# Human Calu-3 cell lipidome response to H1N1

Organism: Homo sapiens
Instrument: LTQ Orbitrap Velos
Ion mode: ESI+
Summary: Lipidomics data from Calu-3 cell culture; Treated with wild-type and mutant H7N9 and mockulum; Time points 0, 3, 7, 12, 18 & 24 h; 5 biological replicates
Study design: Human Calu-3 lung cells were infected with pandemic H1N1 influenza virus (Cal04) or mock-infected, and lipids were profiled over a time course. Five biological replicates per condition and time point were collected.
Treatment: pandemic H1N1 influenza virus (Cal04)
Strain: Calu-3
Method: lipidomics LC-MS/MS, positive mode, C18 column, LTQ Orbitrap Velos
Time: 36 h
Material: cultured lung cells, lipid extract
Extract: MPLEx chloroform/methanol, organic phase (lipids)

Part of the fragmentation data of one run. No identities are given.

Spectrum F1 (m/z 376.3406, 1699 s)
151.0365=115
152.1082=44
215.8540=47
232.1744=50
244.0620=163
260.1727=59
269.3383=68
273.0231=36
288.0784=304
290.9320=38
292.1197=74
295.9717=51
316.1589=334
332.1590=111
333.2156=43
341.4204=43
358.2747=163
359.3274=999

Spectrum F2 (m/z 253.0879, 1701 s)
113.0801=34
123.1594=53
138.0804=47
141.1633=52
169.0097=67
171.1246=34
175.0642=112
176.9388=132
192.9555=474
195.0065=852
197.1337=67
207.2647=96
211.0757=851
211.8864=68
217.1960=165
225.2241=80
235.1224=999
236.1712=59

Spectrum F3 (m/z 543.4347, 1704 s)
185.0302=363
343.2414=82
385.2249=81
469.3279=239
482.5243=165
483.2644=185
484.1183=124
485.4472=205
496.3389=93
499.3720=95
507.9113=161
508.5314=172
512.7697=80
513.8271=83
525.3729=999
526.2089=988
526.9753=332
534.9663=102

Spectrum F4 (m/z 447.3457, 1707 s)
84.9791=58
99.0898=81
141.0865=406
148.9578=71
289.0972=636
307.0420=212
313.1785=64
327.1437=65
335.2562=77
349.3219=94
387.1931=125
389.2200=48
401.4097=92
403.2594=86
429.2507=561
430.2307=183
431.0613=315
447.3399=999

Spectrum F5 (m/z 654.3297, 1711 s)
310.2303=179
323.3640=165
407.1297=217
460.2711=221
469.5569=396
538.4071=190
542.4202=265
568.7650=234
580.9111=175
592.2278=234
594.1935=222
596.8068=450
598.3185=390
610.4709=181
619.8267=175
631.8209=191
636.4258=999
637.6099=575

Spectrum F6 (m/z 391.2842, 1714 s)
85.0699=49
113.0627=602
141.0721=40
148.9431=753
166.9469=127
232.9806=165
251.1096=76
261.0326=847
279.1080=999
289.2531=25
373.3262=54
374.2333=23

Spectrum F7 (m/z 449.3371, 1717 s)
215.1705=92
220.9415=66
285.2281=66
312.1170=64
337.2395=204
347.0330=119
349.7580=104
361.2545=96
364.9426=216
389.1329=131
393.0377=514
403.3606=116
407.2024=99
410.9735=63
413.3243=102
431.2120=999
432.1670=320
432.9730=157

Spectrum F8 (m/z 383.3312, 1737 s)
95.1031=68
109.1503=93
134.9554=68
137.0221=63
163.2144=113
219.1770=69
253.2779=66
263.0652=67
281.2674=83
299.2395=75
323.2107=479
324.1640=68
327.3994=75
351.0238=104
355.4195=84
365.2783=999
366.2757=146
368.0219=100

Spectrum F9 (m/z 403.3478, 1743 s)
175.0536=43
176.0904=31
216.1495=25
230.1940=29
248.2316=30
255.1965=27
257.2581=28
258.2096=36
259.1869=37
272.3387=30
273.2605=27
277.2028=29
329.2956=30
365.3942=53
366.4286=154
367.3238=575
384.3388=262
385.3405=999

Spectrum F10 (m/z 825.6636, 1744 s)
184.0900=101
305.9991=93
423.3791=738
424.4072=999
425.3391=676
609.5826=66
695.5131=95
727.4962=57
739.2203=63
740.5601=163
741.3304=95
764.4479=99
765.6033=215
766.6034=261
767.5308=92
789.3761=66
807.7161=213
808.5905=173

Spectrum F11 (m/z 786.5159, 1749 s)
154.8887=42
183.9769=999
502.1651=37
522.3720=27
558.7731=51
601.5680=68
617.0341=46
633.4991=36
645.4602=53
701.4025=85
727.0582=89
727.7068=36
742.3011=76
748.8002=55
753.2737=31
754.6106=45
768.4539=201
769.5776=208

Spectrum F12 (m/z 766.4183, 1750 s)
133.0853=85
134.1655=43
146.9810=99
172.9797=41
184.0729=809
255.0568=55
255.1164=48
272.1084=54
276.9305=49
291.2279=66
327.1746=60
339.8300=53
345.0370=48
424.0222=51
668.4733=594
707.4992=100
758.4127=46
766.4161=999

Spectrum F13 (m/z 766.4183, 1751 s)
183.9946=55
482.4341=68
548.3137=130
607.7119=52
624.2904=65
625.6271=160
668.5648=945
681.1359=141
705.1678=76
706.4027=132
707.4860=396
708.2688=110
708.8704=78
722.4789=52
734.2253=74
748.4210=289
749.6030=999
757.5302=56

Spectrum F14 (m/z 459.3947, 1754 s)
194.9581=59
309.1600=58
329.1298=87
371.0479=78
373.8441=58
375.0119=82
385.1962=82
399.2627=266
400.1367=90
401.0126=97
403.0935=999
415.2066=128
417.1969=157
422.2679=119
427.3583=60
432.3455=61
441.2469=492
442.2814=334

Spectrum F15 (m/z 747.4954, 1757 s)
183.9410=999
185.0538=70
219.0566=293
220.1386=208
221.2059=59
547.3855=34
561.0999=42
661.9916=44
672.4980=31
673.5686=52
674.4302=66
688.6199=35
691.5718=51
705.3728=40
716.9686=37
729.0106=149
729.8245=108
730.5359=265

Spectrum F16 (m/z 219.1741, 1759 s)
88.9624=116
97.0975=26
100.1361=28
107.0451=61
120.9023=57
123.0328=88
135.1753=32
137.0750=38
145.1352=455
147.1881=52
149.1863=35
159.0036=146
163.1184=227
177.0954=108
177.9401=160
191.0534=27
201.1498=999
202.0777=104

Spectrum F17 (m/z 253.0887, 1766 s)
123.0979=34
139.0511=37
147.0502=42
151.0798=71
155.0684=36
168.9506=68
174.9810=148
177.0558=90
192.9395=421
194.9543=623
196.1090=53
197.0887=66
207.2502=105
209.1483=38
210.9822=816
217.2226=159
225.0180=38
235.1941=999

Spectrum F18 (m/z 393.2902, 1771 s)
109.1008=153
149.0231=940
150.0266=955
151.0271=285
155.0102=221
156.1734=84
189.1647=95
213.9701=73
217.0180=444
248.7424=79
250.0401=90
305.8551=93
337.0237=460
344.9781=76
393.2950=999

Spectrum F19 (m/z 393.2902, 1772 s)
113.1533=175
149.0246=258
150.0535=152
151.0770=164
155.0579=99
262.1984=106
263.1785=260
280.1902=179
281.1515=430
283.0801=92
291.2388=82
295.2730=87
319.3866=88
333.3630=174
337.1326=188
357.1860=164
365.8546=216
375.3482=999

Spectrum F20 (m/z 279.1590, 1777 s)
124.1414=61
133.0337=87
149.0006=281
153.1092=169
167.0579=561
169.0438=285
177.1189=258
183.1310=199
207.2407=202
209.1644=51
215.1500=52
223.2111=68
225.1919=57
235.2610=142
243.2381=225
250.2400=56
251.1970=183
261.1796=999

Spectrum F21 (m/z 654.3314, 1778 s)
186.9938=217
200.9197=116
256.9779=321
271.0471=205
349.2442=148
369.2536=286
370.2480=480
371.1711=999
465.3195=126
498.2516=114
538.8088=111
594.3574=136
596.3447=173
598.3287=215
618.5042=145
636.4431=921
637.2853=156
638.3784=146

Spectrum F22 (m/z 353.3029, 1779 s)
151.1000=124
157.0944=226
163.2059=290
165.1190=204
177.1627=368
209.7791=116
223.2074=133
225.2030=146
227.0562=120
235.2145=410
247.1828=160
253.0674=335
254.1537=193
293.2009=204
295.1685=219
309.0859=171
325.2252=154
335.2222=999

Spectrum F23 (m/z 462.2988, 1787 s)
120.9820=92
121.9775=31
137.0009=393
138.9927=134
148.9883=24
162.0087=920
163.0039=253
178.0273=999
179.0350=521
179.9953=24

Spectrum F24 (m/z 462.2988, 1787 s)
120.9050=23
136.8898=181
161.9229=367
162.9331=30
177.9394=999
178.9319=108
445.2911=29

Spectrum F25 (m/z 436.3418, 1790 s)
98.9841=999
107.8467=35
113.8605=29
124.9996=535
128.0705=40
130.8761=38
140.9408=36
149.0227=168
152.1922=38
184.0728=397
222.8388=30
349.2033=46
410.6687=37
426.4649=30

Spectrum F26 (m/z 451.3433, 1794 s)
244.9757=181
250.9320=88
265.2283=111
333.1903=114
347.1025=85
377.1851=90
391.3875=316
392.2341=248
393.1646=201
394.2885=83
395.1665=495
398.0502=119
409.2422=210
410.4072=218
415.4130=235
433.2769=999
434.3600=438
443.0741=161

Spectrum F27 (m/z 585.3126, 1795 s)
195.0008=999
300.7859=105
371.1298=79
372.3597=59
413.3893=253
448.0830=46
457.2422=48
524.7952=69
525.4141=64
526.3652=79
527.2843=166
541.4482=94
548.8696=58
549.4883=77
557.5056=65
566.4161=126
567.3940=500
568.3942=318

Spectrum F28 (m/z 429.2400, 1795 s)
98.9841=999
149.0449=33
208.9526=494
318.9210=86
341.0167=55
359.0279=111
361.9620=35
370.9615=79
371.9570=47

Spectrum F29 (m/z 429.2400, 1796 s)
208.9271=98
309.2587=25
318.9144=999
319.9939=82
341.0700=213
371.0890=36
411.2397=98

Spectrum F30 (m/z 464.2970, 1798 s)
122.9800=101
123.9754=31
137.0006=30
138.9989=366
140.9908=152
150.9865=23
162.0087=55
164.0067=999
165.0019=312
171.1372=20
178.0272=48
179.0368=22
180.0254=953
181.0332=561

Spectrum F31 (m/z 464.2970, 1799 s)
122.9069=29
138.9434=178
161.9545=38
162.9520=25
163.9561=279
164.9113=36
177.9743=49
178.9567=57
179.9379=999
180.9090=146
405.2990=30
406.3030=24
422.3134=38
446.3759=72
447.2765=57

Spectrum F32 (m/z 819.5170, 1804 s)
184.0571=149
445.3232=124
513.4226=138
535.1556=336
587.8767=107
601.6356=179
634.7148=230
679.0841=139
690.9022=203
721.6497=200
759.3153=141
760.6249=833
777.5562=427
783.7517=135
787.7241=185
792.1650=131
801.5950=999
802.6544=248

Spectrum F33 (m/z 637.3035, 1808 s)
329.2426=54
330.2457=71
337.0229=64
393.0858=156
469.1173=48
525.1794=401
581.2423=999
637.3049=139

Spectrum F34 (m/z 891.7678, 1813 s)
604.7650=120
607.2709=606
645.3043=142
706.6133=138
742.1246=118
745.7471=128
804.5848=999
805.4517=114
806.6038=113
832.5909=133
833.4952=133
834.5059=144
855.6320=205
859.2921=220
863.6624=260
870.8685=119
873.5262=816
874.5265=109

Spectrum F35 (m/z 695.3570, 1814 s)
329.2610=504
330.2467=520
411.0392=305
506.3978=198
507.5571=402
561.5170=150
593.6756=136
597.5864=622
610.1398=138
635.6103=696
637.4537=523
639.4064=162
652.3768=249
653.4266=136
663.5452=437
676.6207=352
677.5732=999
686.7527=194

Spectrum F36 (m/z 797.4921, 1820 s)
106.0861=62
141.0899=71
146.9820=113
156.0254=72
164.9195=111
176.0090=58
184.0729=999
185.0764=186
317.7249=60
357.0682=73
564.2733=69
614.4887=102
684.6077=72
738.5477=89
797.4933=320

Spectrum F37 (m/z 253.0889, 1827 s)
59.0384=124
123.1562=45
151.1057=53
153.1332=31
168.9847=112
175.0226=137
176.9683=124
183.1517=30
192.9469=607
194.9446=442
197.1875=67
207.1510=107
209.0883=72
210.9613=746
211.8784=31
217.1883=231
235.1492=999
236.2161=58

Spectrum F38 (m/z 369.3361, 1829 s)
95.0850=41
106.0865=32
109.1013=47
123.1168=25
135.1166=45
147.1168=38
149.0446=24
149.1318=20
161.1327=61
203.1769=25
243.2111=23
257.2222=21
267.2707=20
327.0773=999
328.0811=40
351.2340=26

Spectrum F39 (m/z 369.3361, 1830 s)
85.0521=639
147.0548=107
215.1863=108
233.1656=153
243.2216=208
249.2521=80
257.2261=79
259.2946=77
267.2054=685
285.1675=493
287.1231=157
299.1289=117
308.9533=285
313.2260=222
327.0276=999
339.3466=341
351.2207=967
352.2306=160

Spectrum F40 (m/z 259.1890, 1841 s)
105.1224=92
111.0320=174
129.1057=342
135.0953=118
138.0360=103
147.0323=999
159.1089=141
182.1516=85
185.0214=122
199.0466=108
200.1920=226
201.0359=125
217.0185=240
229.1308=121
240.1729=105
241.1429=888
242.1578=128
256.9706=72

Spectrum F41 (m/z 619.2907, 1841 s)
117.0100=505
147.0203=26
305.0931=13
361.1556=84
417.2186=76
451.1050=11
473.2810=26
507.1691=43
533.2203=73
563.2316=75
589.2829=326
619.2941=999

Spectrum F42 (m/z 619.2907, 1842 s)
361.1399=63
417.1915=78
473.3404=49
507.2759=105
533.2744=36
559.0710=28
563.2432=632
589.2939=999
601.4271=24

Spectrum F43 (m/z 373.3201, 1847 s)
128.9889=210
129.9690=90
131.0341=117
147.0466=149
148.0951=83
148.9747=128
187.1510=69
203.1196=45
227.1428=46
242.2170=137
243.1173=225
259.1115=221
260.1386=779
261.1276=999
263.1058=30
355.1689=123
356.2361=45
357.0571=67

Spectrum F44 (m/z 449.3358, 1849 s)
233.1952=59
235.1867=62
267.1900=70
286.9958=66
290.2211=151
311.3007=56
345.1918=77
361.0357=90
363.8585=130
387.2306=76
388.8984=111
390.6513=76
391.3065=85
393.0176=999
394.0268=105
431.3273=600
432.2239=291
433.2382=71

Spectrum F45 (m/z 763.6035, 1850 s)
102.1239=46
128.9524=48
163.8687=41
181.0859=39
184.0727=999
185.0762=187
186.0770=98
275.2975=50
335.0409=42
348.8643=51
352.8544=46
435.1797=44
516.8943=42
522.1278=47
545.7926=40
566.1178=44
665.4568=153
733.8684=49

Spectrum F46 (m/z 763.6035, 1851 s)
393.2868=999
393.9221=27
577.6770=30
578.5343=172
665.5143=107
678.2106=31
745.5166=98
746.6257=33

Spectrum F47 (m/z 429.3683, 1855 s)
98.9841=999
149.0434=36
208.9526=596
318.9219=104
341.0168=81
359.0274=113
370.9629=114
371.9563=46

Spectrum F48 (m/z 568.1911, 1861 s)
355.2116=21
371.0482=375
482.8678=22
508.2653=23
509.3222=26
510.3557=33
518.1413=24
519.0724=999
519.7138=34
525.1840=24
549.5161=55
550.4686=78
551.3631=125
559.8643=24

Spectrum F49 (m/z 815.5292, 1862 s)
184.0571=685
219.2081=309
431.2924=335
479.2027=247
481.2957=412
505.3071=508
525.2619=199
674.5541=201
712.2075=203
716.2897=347
717.4437=433
729.3743=216
755.2102=200
757.2892=249
771.6674=542
772.9310=418
797.6943=999
798.6438=412

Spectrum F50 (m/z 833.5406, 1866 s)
107.0492=616
147.0799=25
163.1116=999
184.0728=213
185.0754=32
213.0906=155
219.1740=788
380.1805=96
486.2229=228
498.2220=217
546.2595=49
592.2648=160
746.4665=45

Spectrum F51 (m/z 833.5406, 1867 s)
219.1022=34
591.2739=42
592.2570=714
648.3367=999
703.6737=51
704.3357=354
746.5934=99
748.0858=33
789.4174=28
815.5295=59

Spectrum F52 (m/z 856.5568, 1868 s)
183.9859=486
572.3032=108
638.1938=187
671.5516=82
740.3081=79
745.1877=83
754.4091=91
758.4240=76
769.5854=999
770.9098=204
776.3877=62
796.4044=90
797.6588=140
798.2932=89
800.4017=79
809.4865=99
838.5640=254
847.5599=88

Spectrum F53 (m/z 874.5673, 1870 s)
575.5898=144
590.3160=172
614.8206=93
689.7230=999
696.1396=108
754.3965=141
787.6475=497
789.5217=479
805.8590=93
811.5735=114
815.5817=254
830.5240=184
838.8173=161
848.1301=102
852.4806=110
856.7164=517
857.8601=137
865.0796=184

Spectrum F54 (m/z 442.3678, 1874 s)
283.1868=112
304.1927=125
313.1996=215
315.9367=95
331.2205=123
353.2680=104
355.1006=137
358.1338=131
367.1847=175
369.3410=181
383.2395=825
384.1774=89
387.2279=208
397.2879=117
401.1867=94
407.2353=95
425.3456=999
426.2820=330

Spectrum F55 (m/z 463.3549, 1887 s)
99.0418=379
105.0700=856
108.9381=334
109.1009=495
123.1159=452
224.9780=999
225.8912=397
230.7395=419
291.9199=409
381.6664=363
395.0205=440

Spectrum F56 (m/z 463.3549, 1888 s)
173.1682=65
281.1920=77
360.2680=61
368.8607=72
377.8289=207
385.2772=95
387.6914=65
399.8571=77
403.1880=144
404.0696=73
405.0941=141
407.2062=260
421.1086=137
445.3048=839
446.2284=440
447.1426=82
454.8941=138
463.3512=999

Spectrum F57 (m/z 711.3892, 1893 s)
591.5344=177
607.2316=112
613.5927=242
625.8096=120
634.6978=202
641.2318=112
651.3870=325
653.4581=999
667.1841=172
669.1053=162
674.6542=158
675.5205=159
679.7853=176
680.9968=318
692.5851=219
693.5206=422
694.4487=178
703.1571=238

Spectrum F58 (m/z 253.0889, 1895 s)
109.1332=60
123.0999=35
137.1824=37
141.0872=41
147.1479=49
169.0988=50
174.9837=175
177.0685=108
179.2240=58
192.9821=648
195.0491=688
197.1180=90
209.0856=69
210.8954=785
217.2643=258
225.2183=74
235.1316=999
236.1934=74

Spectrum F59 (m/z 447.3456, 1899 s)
85.0685=150
141.1041=518
228.1726=181
229.1435=147
242.2301=62
289.0525=999
307.2476=351
335.1150=89
342.0089=63
345.9250=65
347.2903=63
387.3397=89
391.2462=185
403.0941=116
404.2149=97
429.1804=366
431.1611=292
432.2708=273

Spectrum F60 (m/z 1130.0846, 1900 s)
547.0071=314
555.6758=223
575.0141=999
599.3510=234
834.7014=198
919.7378=249
1003.2588=217
1009.2999=123
1014.8878=126
1022.0918=148
1043.3042=443
1078.5475=192
1086.4764=178
1090.4788=203
1099.6820=150
1107.0031=243
1112.1239=187
1112.7939=172
